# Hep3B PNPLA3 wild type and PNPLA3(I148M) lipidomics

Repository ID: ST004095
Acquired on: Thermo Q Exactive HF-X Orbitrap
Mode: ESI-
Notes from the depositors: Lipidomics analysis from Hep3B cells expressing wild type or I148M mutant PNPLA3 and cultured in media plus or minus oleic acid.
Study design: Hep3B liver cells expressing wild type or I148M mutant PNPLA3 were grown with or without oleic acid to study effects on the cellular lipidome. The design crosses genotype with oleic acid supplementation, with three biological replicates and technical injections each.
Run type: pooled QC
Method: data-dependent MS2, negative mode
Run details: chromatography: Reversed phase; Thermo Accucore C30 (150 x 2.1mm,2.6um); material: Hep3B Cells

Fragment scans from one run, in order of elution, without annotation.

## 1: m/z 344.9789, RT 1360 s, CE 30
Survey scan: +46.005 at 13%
> (50.492 284)
> (63.735 281)
> (71.344 326)
> (75.520 270)
> (80.219 290)
> (84.740 333)
> (104.972 328)
> (119.116 299)
> (190.722 316)
> (212.306 326)
> (212.328 372)
> (214.649 613)
> (214.659 999)
> (214.672 320)
> (266.545 303)
> (280.983 986)

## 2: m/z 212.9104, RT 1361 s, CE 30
> (112.984 47)
> (118.923 593)
> (168.989 999)
> (212.910 344)

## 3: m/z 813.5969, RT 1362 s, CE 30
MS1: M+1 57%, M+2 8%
> (68.995 237)
> (98.138 179)
> (112.984 999)
> (253.854 204)
> (271.008 199)
> (302.824 314)
> (302.852 183)
> (398.767 190)
> (495.122 191)
> (508.228 199)
> (739.137 243)

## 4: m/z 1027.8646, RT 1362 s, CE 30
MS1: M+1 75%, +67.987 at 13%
> (83.117 355)
> (87.929 356)
> (119.140 293)
> (125.882 292)
> (126.935 281)
> (239.789 279)
> (302.828 999)
> (378.077 305)
> (379.438 311)
> (495.034 356)
> (593.218 356)
> (810.192 359)

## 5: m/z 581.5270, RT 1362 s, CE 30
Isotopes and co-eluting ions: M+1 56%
> (152.821 859)
> (210.004 816)
> (220.067 942)
> (302.838 905)
> (305.977 999)
> (310.068 750)
> (484.427 919)
> (518.803 997)

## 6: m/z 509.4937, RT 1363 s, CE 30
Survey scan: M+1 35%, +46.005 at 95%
> (68.040 194)
> (71.998 238)
> (119.874 208)
> (160.115 227)
> (210.897 188)
> (210.925 999)
> (210.942 760)
> (210.955 228)
> (214.975 223)
> (233.794 211)
> (251.291 207)
> (302.831 368)
> (333.716 196)
> (509.493 305)

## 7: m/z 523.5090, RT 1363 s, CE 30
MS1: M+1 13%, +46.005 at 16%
> (302.821 999)
> (302.841 734)
> (307.227 460)
> (501.947 541)

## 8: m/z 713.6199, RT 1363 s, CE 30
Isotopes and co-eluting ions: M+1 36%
> (78.084 754)
> (211.117 859)
> (239.165 883)
> (417.103 945)
> (432.797 873)
> (469.294 999)
> (657.950 947)

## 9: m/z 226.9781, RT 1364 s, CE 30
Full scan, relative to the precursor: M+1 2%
> (68.995 189)
> (72.092 12)
> (79.992 11)
> (107.057 13)
> (112.984 999)
> (139.112 23)
> (158.977 18)

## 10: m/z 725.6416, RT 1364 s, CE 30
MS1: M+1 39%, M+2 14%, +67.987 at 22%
> (97.941 515)
> (137.024 499)
> (144.869 442)
> (302.834 999)
> (350.222 496)
> (521.062 544)
> (524.667 570)

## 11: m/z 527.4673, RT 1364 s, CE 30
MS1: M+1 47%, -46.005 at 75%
> (50.964 179)
> (55.995 158)
> (63.939 169)
> (93.017 281)
> (101.014 156)
> (210.827 271)
> (210.842 999)
> (210.858 252)
> (210.872 199)
> (259.114 230)
> (272.302 211)
> (302.828 317)
> (527.466 893)

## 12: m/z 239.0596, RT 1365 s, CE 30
> (92.053 105)
> (92.921 103)
> (102.956 168)
> (128.056 106)
> (130.893 101)
> (164.895 287)
> (195.138 309)
> (206.942 201)
> (223.028 999)

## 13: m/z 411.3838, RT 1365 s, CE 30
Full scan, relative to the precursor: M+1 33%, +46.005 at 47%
> (61.985 632)
> (64.883 508)
> (301.960 555)
> (411.385 999)

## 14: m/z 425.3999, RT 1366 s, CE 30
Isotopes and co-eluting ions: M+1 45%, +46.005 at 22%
> (59.013 594)
> (127.836 350)
> (171.028 433)
> (372.310 440)
> (385.809 417)
> (425.399 999)

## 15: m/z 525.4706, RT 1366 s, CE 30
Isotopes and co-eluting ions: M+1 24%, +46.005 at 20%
> (60.935 708)
> (91.021 930)
> (115.042 717)
> (210.840 794)
> (210.865 932)
> (223.081 754)
> (248.994 689)
> (302.832 949)
> (412.698 739)
> (467.469 761)
> (509.434 999)
> (510.152 794)

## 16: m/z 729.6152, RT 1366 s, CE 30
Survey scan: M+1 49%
> (62.058 467)
> (154.160 300)
> (240.948 302)
> (287.106 319)
> (302.836 999)
> (439.042 278)
> (701.076 417)

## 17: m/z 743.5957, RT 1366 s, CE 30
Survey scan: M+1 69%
> (62.024 516)
> (110.893 341)
> (114.972 345)
> (220.751 321)
> (254.866 312)
> (263.098 324)
> (302.825 999)
> (308.024 461)
> (479.058 396)
> (605.690 332)
> (719.429 362)

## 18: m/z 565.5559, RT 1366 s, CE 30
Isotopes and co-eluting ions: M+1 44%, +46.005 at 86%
> (63.907 721)
> (73.999 690)
> (140.907 833)
> (162.934 650)
> (203.042 751)
> (302.828 999)
> (361.371 724)
> (544.315 855)

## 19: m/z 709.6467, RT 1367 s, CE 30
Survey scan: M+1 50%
> (62.033 376)
> (104.877 343)
> (113.100 376)
> (133.071 347)
> (226.856 363)
> (232.034 387)
> (286.767 465)
> (302.827 999)
> (302.844 437)
> (303.342 407)
> (330.988 367)
> (334.667 395)
> (445.012 388)
> (524.869 380)
> (536.618 443)
> (567.511 376)

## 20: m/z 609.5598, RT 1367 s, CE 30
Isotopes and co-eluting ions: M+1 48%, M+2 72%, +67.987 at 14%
> (57.071 527)
> (124.961 603)
> (212.002 640)
> (302.828 999)

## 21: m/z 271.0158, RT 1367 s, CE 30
> (53.342 45)
> (54.359 46)
> (61.218 50)
> (68.995 132)
> (74.235 52)
> (85.951 57)
> (98.466 60)
> (112.985 999)
> (143.277 56)
> (213.465 53)
> (214.654 92)
> (214.665 137)
> (235.488 70)

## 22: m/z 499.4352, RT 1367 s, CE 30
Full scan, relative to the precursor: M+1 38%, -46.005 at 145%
> (62.021 198)
> (71.067 134)
> (93.017 193)
> (123.983 154)
> (151.951 145)
> (157.856 139)
> (167.064 137)
> (210.753 999)
> (210.769 137)
> (210.972 151)
> (210.994 266)
> (223.753 153)
> (236.773 142)
> (237.098 163)
> (259.929 145)
> (302.833 441)
> (311.115 161)
> (372.101 168)
> (470.438 149)
> (499.435 676)

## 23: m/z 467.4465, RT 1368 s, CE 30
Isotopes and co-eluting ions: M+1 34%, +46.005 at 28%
> (62.027 308)
> (66.073 287)
> (92.907 266)
> (96.924 262)
> (108.072 256)
> (151.101 249)
> (189.861 236)
> (263.078 253)
> (302.832 911)
> (366.850 290)
> (397.960 287)
> (402.429 271)
> (437.437 331)
> (467.447 999)

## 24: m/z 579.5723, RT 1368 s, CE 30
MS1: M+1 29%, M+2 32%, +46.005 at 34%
> (62.047 743)
> (105.979 762)
> (209.082 712)
> (263.909 755)
> (302.823 999)
> (325.316 824)
> (429.320 804)
> (488.713 755)

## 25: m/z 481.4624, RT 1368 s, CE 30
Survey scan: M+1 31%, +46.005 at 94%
> (50.079 364)
> (59.013 999)
> (129.843 397)
> (151.076 363)
> (211.077 534)
> (211.097 764)
> (298.239 397)
> (311.195 445)
> (351.711 357)
> (368.192 340)
> (410.738 418)
> (418.658 380)
> (469.706 368)
> (481.463 960)

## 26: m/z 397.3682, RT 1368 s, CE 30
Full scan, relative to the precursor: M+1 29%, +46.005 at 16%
> (59.013 289)
> (211.759 312)
> (213.057 999)
> (213.068 529)
> (243.760 252)
> (302.832 455)
> (397.369 386)

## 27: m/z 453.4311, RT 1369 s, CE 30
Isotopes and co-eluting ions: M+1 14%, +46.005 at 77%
> (59.013 999)
> (112.984 623)
> (153.078 420)
> (252.111 444)
> (378.318 443)
> (393.105 439)
> (429.053 467)
> (453.431 845)

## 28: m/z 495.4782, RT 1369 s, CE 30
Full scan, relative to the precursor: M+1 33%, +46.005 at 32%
> (63.936 124)
> (73.078 134)
> (88.883 124)
> (91.973 114)
> (152.930 116)
> (210.759 999)
> (210.774 168)
> (211.004 193)
> (211.021 160)
> (302.838 297)
> (322.009 143)
> (414.705 138)
> (495.478 205)

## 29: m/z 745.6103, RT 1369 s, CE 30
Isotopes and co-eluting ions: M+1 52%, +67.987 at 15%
> (109.938 456)
> (230.095 560)
> (289.874 509)
> (302.820 704)
> (302.839 999)
> (699.601 649)

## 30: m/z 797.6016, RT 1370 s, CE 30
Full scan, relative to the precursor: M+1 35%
> (75.916 247)
> (83.049 287)
> (112.984 381)
> (213.079 474)
> (213.091 999)
> (249.139 287)
> (302.831 411)
> (348.048 276)
> (367.139 306)
> (442.044 259)
> (525.580 251)
> (542.547 247)
> (642.792 293)
> (748.775 256)

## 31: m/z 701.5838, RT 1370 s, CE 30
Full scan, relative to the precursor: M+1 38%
> (51.024 558)
> (63.067 666)
> (80.878 552)
> (176.190 611)
> (269.737 574)
> (302.827 999)
> (400.720 585)
> (420.674 598)
> (520.061 615)
> (532.324 677)

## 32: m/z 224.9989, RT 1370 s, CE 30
> (97.083 213)
> (111.005 999)
> (164.895 540)
> (181.008 446)
> (192.889 326)
> (216.121 233)
> (224.999 561)

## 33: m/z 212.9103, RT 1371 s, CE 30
> (64.087 36)
> (86.023 47)
> (112.985 58)
> (118.923 527)
> (144.872 35)
> (149.867 36)
> (168.989 999)
> (203.927 41)
> (212.910 411)

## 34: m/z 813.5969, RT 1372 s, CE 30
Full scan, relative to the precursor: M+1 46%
> (60.998 149)
> (68.013 155)
> (68.995 244)
> (74.952 149)
> (91.943 190)
> (108.090 181)
> (112.985 999)
> (141.895 176)
> (146.897 163)
> (205.957 190)
> (251.117 166)
> (255.129 184)
> (400.785 183)
> (490.476 214)
> (508.934 204)
> (646.632 182)

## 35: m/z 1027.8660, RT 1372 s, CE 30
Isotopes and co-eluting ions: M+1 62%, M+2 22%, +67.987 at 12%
> (71.049 235)
> (76.031 238)
> (140.064 270)
> (155.070 294)
> (156.073 229)
> (217.886 282)
> (302.822 999)
> (395.913 312)
> (407.321 342)
> (442.185 313)
> (552.893 246)
> (611.462 285)
> (788.370 277)

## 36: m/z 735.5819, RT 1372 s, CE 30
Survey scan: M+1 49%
> (101.009 605)
> (105.992 642)
> (126.855 589)
> (226.077 629)
> (255.904 760)
> (302.835 999)
> (384.816 623)
> (446.498 628)
> (611.066 738)
> (728.888 647)

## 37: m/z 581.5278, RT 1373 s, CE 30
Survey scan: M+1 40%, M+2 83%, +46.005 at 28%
> (113.067 611)
> (117.076 607)
> (121.138 528)
> (187.891 556)
> (292.034 671)
> (302.837 999)
> (401.993 560)
> (439.844 599)
> (478.322 702)
> (531.734 638)

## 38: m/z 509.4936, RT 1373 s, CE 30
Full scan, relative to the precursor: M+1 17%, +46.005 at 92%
> (105.131 509)
> (136.929 493)
> (206.843 547)
> (210.929 999)
> (210.951 565)
> (342.968 566)
> (388.476 618)
> (437.245 550)
> (477.296 567)

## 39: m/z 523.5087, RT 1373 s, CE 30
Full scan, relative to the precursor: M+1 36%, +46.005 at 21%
> (77.038 523)
> (84.903 434)
> (136.126 447)
> (210.859 999)
> (210.881 572)
> (295.006 480)
> (304.717 485)
> (317.883 504)
> (362.276 480)
> (377.852 474)
> (382.290 575)

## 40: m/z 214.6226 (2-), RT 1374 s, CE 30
> (50.949 617)
> (54.287 587)
> (57.208 648)
> (63.597 650)
> (63.815 702)
> (79.726 665)
> (82.047 592)
> (99.763 621)
> (155.875 625)
> (183.893 746)
> (195.134 635)
> (199.085 639)
> (206.389 625)
> (210.924 730)
> (243.965 723)
> (244.666 663)
> (302.827 999)
> (369.417 904)
